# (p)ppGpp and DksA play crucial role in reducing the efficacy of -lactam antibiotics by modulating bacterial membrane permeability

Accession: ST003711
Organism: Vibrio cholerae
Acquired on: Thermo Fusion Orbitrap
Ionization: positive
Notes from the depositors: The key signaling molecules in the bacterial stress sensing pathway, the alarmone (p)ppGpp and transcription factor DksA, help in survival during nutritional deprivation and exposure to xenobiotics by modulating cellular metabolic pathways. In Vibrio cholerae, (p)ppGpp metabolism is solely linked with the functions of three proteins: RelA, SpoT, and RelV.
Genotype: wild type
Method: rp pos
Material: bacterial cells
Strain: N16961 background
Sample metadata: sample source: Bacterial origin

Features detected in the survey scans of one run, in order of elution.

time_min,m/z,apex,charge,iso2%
8.27,229.051,2.7e4,-,-
8.27,589.312,2.0e4,-,-
8.27,119.086,1.7e4,-,-
8.27,302.172,1.2e4,-,-
8.27,158.963,7.1e3,-,-
8.30,191.104,4.4e4,-,-
8.30,189.089,2.8e4,-,-
8.30,586.834,2.4e4,-,-
8.30,107.086,2.4e4,-,-
8.30,201.112,1.1e4,-,-
8.30,259.190,8.4e3,-,-
8.33,223.094,4.1e4,-,-
8.33,608.848,2.5e4,-,-
8.33,611.325,1.6e4,-,-
8.33,335.110,1.5e4,-,-
8.33,143.959,8.4e3,-,-
8.33,167.070,8.1e3,-,-
8.33,192.008,7.9e3,-,-
8.36,136.990,3.8e4,-,-
8.36,189.112,3.7e4,-,-
8.36,203.128,3.3e4,-,-
8.36,171.102,2.2e4,-,-
8.36,173.985,1.6e4,-,-
8.36,213.148,1.6e4,-,-
8.36,165.988,6.8e3,-,-
8.38,136.022,3.2e4,-,-
8.38,221.078,1.7e4,-,-
8.38,163.061,1.6e4,-,-
8.38,181.071,1.4e4,-,-
8.38,256.079,1.2e4,-,-
8.38,219.102,1.1e4,-,-
8.38,243.195,7.5e3,-,-
8.38,102.009,6.6e3,-,-
8.41,227.125,4.6e4,-,-
8.41,195.065,4.6e4,-,-
8.41,195.099,3.7e4,-,-
8.41,209.117,2.3e4,-,-
8.41,185.081,2.0e4,-,-
8.41,674.887,1.7e4,-,-
8.41,231.099,1.5e4,-,-
8.41,267.123,1.1e4,-,-
8.41,318.145,1.0e4,-,-
8.41,167.070,9.6e3,-,-
8.44,306.264,2.6e4,-,-
8.44,221.117,1.3e4,-,-
8.44,213.112,1.0e4,-,-
8.44,273.073,8.8e3,-,-
8.44,235.190,8.6e3,-,-
8.47,687.335,4.7e4,-,-
8.47,229.142,1.6e4,-,-
8.47,225.112,1.3e4,-,-
8.47,225.148,9.4e3,-,-
8.47,237.110,9.4e3,-,-
8.47,302.144,7.7e3,-,-
8.47,265.105,7.7e3,-,-
8.50,180.051,4.7e4,-,-
8.50,189.090,1.1e4,-,-
8.50,229.142,1.1e4,-,-
8.50,159.065,1.0e4,-,-
8.50,289.105,9.6e3,-,-
8.50,198.037,8.5e3,-,-
8.50,281.248,7.6e3,-,-
8.50,187.096,7.1e3,-,-
8.53,317.136,2.1e4,-,-
8.53,165.091,1.8e4,-,-
8.53,177.089,9.5e3,-,-
8.56,202.033,2.1e4,-,-
8.56,285.131,1.9e4,-,-
8.56,405.246,1.8e4,-,-
8.56,166.036,1.4e4,-,-
8.56,307.115,1.4e4,-,-
8.56,305.252,1.4e4,-,-
8.56,249.110,1.2e4,-,-
8.56,243.099,8.9e3,-,-
8.56,263.125,7.4e3,-,-
8.59,257.078,2.5e4,-,-
8.59,235.096,2.1e4,-,-
8.59,209.154,1.5e4,-,-
8.59,207.102,1.2e4,-,-
8.59,393.298,1.1e4,-,-
8.62,175.075,4.4e4,-,-
8.62,279.120,4.3e4,-,-
8.62,103.978,1.6e4,-,-
8.62,237.112,1.5e4,-,-
8.62,291.120,1.5e4,-,-
8.62,563.162,1.4e4,-,-
8.62,111.044,8.8e3,-,-
8.62,235.131,8.8e3,-,-
8.62,112.076,8.0e3,-,-
8.65,217.120,5.1e4,-,-
8.65,144.138,2.7e4,-,-
8.65,197.115,2.4e4,-,-
8.65,207.138,2.1e4,-,-
8.65,285.242,1.6e4,-,-
8.65,205.012,1.4e4,-,-
8.65,203.180,9.5e3,-,-
8.65,217.083,7.3e3,-,-
8.68,519.139,2.8e4,1,-
8.68,213.147,2.3e4,-,-
8.68,121.017,1.7e4,-,-
8.68,100.112,1.5e4,-,-
8.68,250.201,1.4e4,-,-
8.68,313.274,1.1e4,-,-
8.68,116.053,1.0e4,-,-
8.68,150.016,9.9e3,-,-
8.68,237.185,9.8e3,-,-
8.68,191.163,8.9e3,-,-
8.68,104.071,8.7e3,-,-
8.68,103.006,8.3e3,-,-
8.68,464.144,7.6e3,-,-
8.71,219.047,3.1e4,-,-
8.71,241.029,2.6e4,-,-
8.71,781.165,2.6e4,-,-
8.71,122.930,1.6e4,-,-
8.71,421.322,1.4e4,-,-
8.71,159.982,1.4e4,-,-
8.71,758.175,1.4e4,-,-
8.71,255.123,1.3e4,-,-
8.71,277.265,1.3e4,-,-
8.71,127.979,1.2e4,-,-
8.71,151.975,1.2e4,-,-
8.71,79.054,7.5e3,-,-
8.74,311.058,4.2e4,-,-
8.74,309.227,2.2e4,-,-
8.74,331.209,1.9e4,-,-
8.74,109.065,1.8e4,-,-
8.74,757.188,1.8e4,-,-
8.74,107.967,1.7e4,-,-
8.74,175.133,1.7e4,-,-
8.74,256.235,1.6e4,-,-
8.74,70.981,1.3e4,-,-
8.74,305.269,1.1e4,-,-
8.77,231.159,2.4e4,-,-
8.77,205.086,2.4e4,-,-
8.77,273.242,1.7e4,-,-
8.77,172.979,1.3e4,-,-
8.77,133.962,1.2e4,-,-
8.77,102.009,8.5e3,-,-
8.77,165.987,8.0e3,-,-
8.80,151.075,4.6e4,-,-
8.80,207.159,3.5e4,-,-
8.80,497.308,2.1e4,-,-
8.80,335.110,1.8e4,-,-
8.80,289.105,1.1e4,-,-
8.80,306.243,9.2e3,-,-
8.80,156.953,8.6e3,-,-
8.82,286.165,3.6e4,-,-
8.82,183.137,3.4e4,-,-
8.82,205.120,3.2e4,-,-
8.82,256.154,2.6e4,-,-
8.82,221.117,2.1e4,-,-
8.82,176.984,8.5e3,-,-
8.85,177.091,5.4e4,-,-
8.85,214.090,4.9e4,-,-
8.85,236.072,4.4e4,-,-
8.85,291.120,3.7e4,-,-
8.85,199.073,2.6e4,-,-
8.85,216.129,1.1e4,-,-
8.88,294.170,5.4e4,-,-
8.88,215.128,3.1e4,-,-
8.88,181.122,2.9e4,-,-
8.88,263.089,2.1e4,-,-
8.88,177.089,2.0e4,-,-
8.88,263.125,1.7e4,-,-
8.88,141.066,1.2e4,-,-
8.88,129.054,1.0e4,-,-
8.88,137.030,9.2e3,-,-
8.88,116.017,9.1e3,-,-
8.91,288.181,2.5e4,-,-
8.91,265.143,1.9e4,-,-
8.91,241.144,1.2e4,-,-
8.91,259.227,9.4e3,-,-
8.91,235.190,9.1e3,-,-
8.91,305.252,8.7e3,-,-
8.91,274.165,8.7e3,-,-
8.91,164.105,7.8e3,-,-
8.94,87.044,4.5e4,-,-
8.94,251.125,2.6e4,-,-
8.94,81.053,1.1e4,-,-
8.94,321.131,8.7e3,-,-
8.97,441.152,4.7e4,-,-
8.97,185.117,3.7e4,-,-
8.97,217.120,3.1e4,-,-
8.97,253.144,2.7e4,-,-
8.97,225.148,2.4e4,-,-
8.97,277.105,2.3e4,-,-
8.97,211.097,1.7e4,-,-
8.97,283.118,1.3e4,-,-
8.97,227.164,1.2e4,-,-
8.97,186.222,1.2e4,-,-
8.97,143.997,1.1e4,-,-
8.97,159.065,8.4e3,-,-
9.00,275.125,2.4e4,-,-
9.00,442.301,1.5e4,-,-
9.00,285.110,1.3e4,-,-
9.00,256.079,1.2e4,-,-
9.00,177.007,1.2e4,-,-
9.00,198.037,7.8e3,-,-
9.03,307.116,3.8e4,-,-
9.03,189.089,2.7e4,-,-
9.03,223.096,1.8e4,-,-
9.03,81.017,1.3e4,-,-
9.03,178.946,8.8e3,-,-
9.06,285.191,2.3e4,-,-
9.06,165.091,2.3e4,-,-
9.06,302.160,1.9e4,-,-
9.06,235.130,1.7e4,-,-
9.06,117.102,1.1e4,-,-
9.06,165.987,9.3e3,-,-
9.06,139.050,8.5e3,-,-
9.09,221.117,1.9e4,-,-
9.09,243.099,1.8e4,-,-
9.09,199.133,1.6e4,-,-
9.09,186.118,1.1e4,-,-
9.09,191.143,9.6e3,-,-
9.12,130.963,3.3e4,-,-
9.12,191.104,3.0e4,-,-
9.12,179.104,2.7e4,-,-
9.12,310.207,2.4e4,-,-
9.12,90.055,1.8e4,-,-
9.12,333.300,1.4e4,-,-
9.12,88.991,1.3e4,-,-
9.12,219.102,1.3e4,-,-
9.12,307.281,1.3e4,-,-
9.12,118.050,1.1e4,-,-
9.12,263.164,1.0e4,-,-
9.12,239.089,9.3e3,-,-
9.12,306.243,8.4e3,-,-
9.15,181.050,5.1e4,-,-
9.15,140.032,2.4e4,-,-
9.15,307.031,1.9e4,-,-
9.15,225.183,1.5e4,-,-
9.15,113.019,1.5e4,-,-
9.15,302.144,1.3e4,-,-
9.18,191.164,5.2e4,-,-
9.18,293.136,4.9e4,-,-
9.18,251.128,4.6e4,-,-
9.18,292.285,3.4e4,-,-
9.18,257.079,3.4e4,-,-
9.18,288.181,2.7e4,-,-
9.18,229.143,1.4e4,-,-
9.18,82.945,1.2e4,-,-
9.18,394.347,9.6e3,-,-
9.21,309.131,4.3e4,-,-
9.21,233.117,3.0e4,-,-
9.21,154.956,2.5e4,-,-
9.21,215.105,2.4e4,-,-
9.21,265.144,1.7e4,-,-
9.21,162.974,1.6e4,-,-
9.21,392.288,1.3e4,-,-
9.21,259.130,1.2e4,-,-
9.24,305.136,3.4e4,-,-
9.24,187.133,3.0e4,-,-
9.24,187.112,2.6e4,-,-
9.24,185.081,1.7e4,-,-
9.24,229.180,1.6e4,-,-
9.24,212.053,1.1e4,-,-
9.24,313.274,9.6e3,-,-
9.26,299.123,3.2e4,-,-
9.26,137.096,2.6e4,-,-
9.26,241.180,2.2e4,-,-
9.26,243.136,2.0e4,-,-
9.26,94.065,1.9e4,-,-
9.26,161.096,1.6e4,-,-
9.26,174.128,1.5e4,-,-
9.26,134.038,1.1e4,-,-
9.26,151.148,1.0e4,-,-
9.26,409.373,9.2e3,-,-
9.26,128.107,9.1e3,-,-
9.29,185.096,4.8e4,-,-
9.29,121.101,4.2e4,-,-
9.29,279.093,3.9e4,-,-
9.29,251.164,2.4e4,-,-
9.29,231.099,2.3e4,-,-
9.29,117.989,1.5e4,-,-
9.29,231.136,1.3e4,-,-
9.35,205.122,4.4e4,-,-
9.35,393.298,3.6e4,-,-
9.35,263.164,2.3e4,-,-
9.35,207.138,2.3e4,-,-
9.35,237.146,2.0e4,-,-
9.35,478.368,9.5e3,-,-
9.38,175.112,4.2e4,-,-
9.38,133.959,1.4e4,-,-
9.38,593.158,1.3e4,-,-
9.41,393.189,3.9e4,-,-
9.41,69.070,3.4e4,-,-
9.41,185.117,1.2e4,-,-
9.44,437.312,5.1e4,-,-
9.44,329.005,2.6e4,-,-
9.44,172.170,2.4e4,-,-
9.44,217.159,1.6e4,-,-
9.44,281.247,1.2e4,-,-
9.47,509.334,3.3e4,-,-
9.47,467.159,2.5e4,-,-
9.47,327.008,2.2e4,-,-
9.47,275.163,1.3e4,-,-
9.50,167.143,3.4e4,-,-
9.50,183.138,3.3e4,-,-
9.50,213.148,1.7e4,-,-
9.53,263.125,5.4e4,-,-
9.53,263.056,3.0e4,-,-
9.53,148.975,1.6e4,-,-
9.53,250.151,1.3e4,-,-
9.56,219.138,3.8e4,-,-
9.56,147.120,3.2e4,-,-
9.56,277.141,2.9e4,-,-
9.56,245.151,1.7e4,-,-
9.56,277.072,1.5e4,-,-
9.56,245.078,1.5e4,-,-
9.59,393.297,5.0e4,-,-
9.59,303.289,1.8e4,-,-
9.59,123.055,1.6e4,-,-
9.59,273.146,1.2e4,-,-
9.59,142.949,1.1e4,-,-
9.59,267.196,1.1e4,-,-
9.59,235.154,1.0e4,-,-
9.59,199.133,9.9e3,-,-
9.62,287.125,5.2e4,-,-
9.62,249.149,4.7e4,-,-
9.62,293.136,4.3e4,-,-
9.62,259.130,4.1e4,-,-
9.62,227.162,2.8e4,-,-
9.62,325.272,2.8e4,-,-
9.62,265.142,1.6e4,-,-
9.62,117.989,1.4e4,-,-
9.62,201.185,1.4e4,-,-
9.62,237.221,1.3e4,-,-
9.62,181.029,1.2e4,-,-
9.62,174.128,1.2e4,-,-
9.64,141.091,2.7e4,-,-
9.64,227.164,2.2e4,-,-
9.64,305.175,2.0e4,-,-
9.64,327.157,1.5e4,-,-
9.67,189.127,5.0e4,-,-
9.67,186.185,4.4e4,-,-
9.67,347.186,3.9e4,-,-
9.67,239.125,3.4e4,-,-
9.67,287.162,1.9e4,-,-
9.70,299.162,4.6e4,-,-
9.70,207.138,4.5e4,-,-
9.70,328.321,3.9e4,-,-
9.70,285.144,3.4e4,-,-
9.70,167.070,3.0e4,-,-
9.70,251.161,3.0e4,-,-
9.70,379.282,2.6e4,-,-
9.70,221.117,2.3e4,-,-
9.70,140.032,2.2e4,-,-
9.70,283.189,2.1e4,-,-
9.70,259.167,2.1e4,-,-
9.70,285.110,1.6e4,-,-
9.70,277.265,1.1e4,-,-
9.70,361.200,1.1e4,-,-
9.73,255.136,4.3e4,-,-
9.73,478.368,3.1e4,1,-
9.73,177.055,2.6e4,-,-
9.73,274.238,2.0e4,-,-
9.73,151.075,2.0e4,-,-
9.73,122.930,1.6e4,-,-
9.73,206.102,1.6e4,-,-
9.73,120.980,1.2e4,-,-
9.76,205.988,4.7e4,-,-
9.76,233.115,3.4e4,-,-
9.76,253.180,3.2e4,-,-
9.76,289.180,2.0e4,-,-
9.76,225.196,1.8e4,-,-
9.76,281.115,1.8e4,-,-
9.76,256.079,1.7e4,-,-
9.76,82.945,1.7e4,-,-
9.76,197.018,1.6e4,-,-
9.76,154.131,1.3e4,-,-
9.76,186.118,1.1e4,-,-
9.76,255.196,1.0e4,-,-
9.76,216.129,9.7e3,-,-
9.79,237.146,5.4e4,-,-
9.79,213.125,4.9e4,-,-
9.79,229.143,4.7e4,-,-
9.79,391.293,3.6e4,-,-
9.79,133.101,1.7e4,-,-
9.79,221.190,1.4e4,-,-
9.79,212.053,1.3e4,-,-
9.82,187.112,5.4e4,-,-
9.82,265.180,2.5e4,-,-
9.82,274.201,2.4e4,-,-
9.82,137.096,1.9e4,-,-
9.82,333.205,1.7e4,-,-
9.82,553.241,1.6e4,-,-
9.82,88.991,1.4e4,-,-
9.85,228.269,5.4e4,-,-
9.85,173.096,2.3e4,-,-
9.85,173.078,1.3e4,-,-
9.85,257.211,1.2e4,-,-
9.88,231.137,2.8e4,-,-
9.88,329.172,2.5e4,-,-
9.88,231.159,2.4e4,-,-
9.88,165.091,2.3e4,-,-
9.91,80.948,4.7e4,-,-
9.91,197.115,2.5e4,-,-
9.91,353.172,2.3e4,-,-
9.91,367.209,2.0e4,-,-
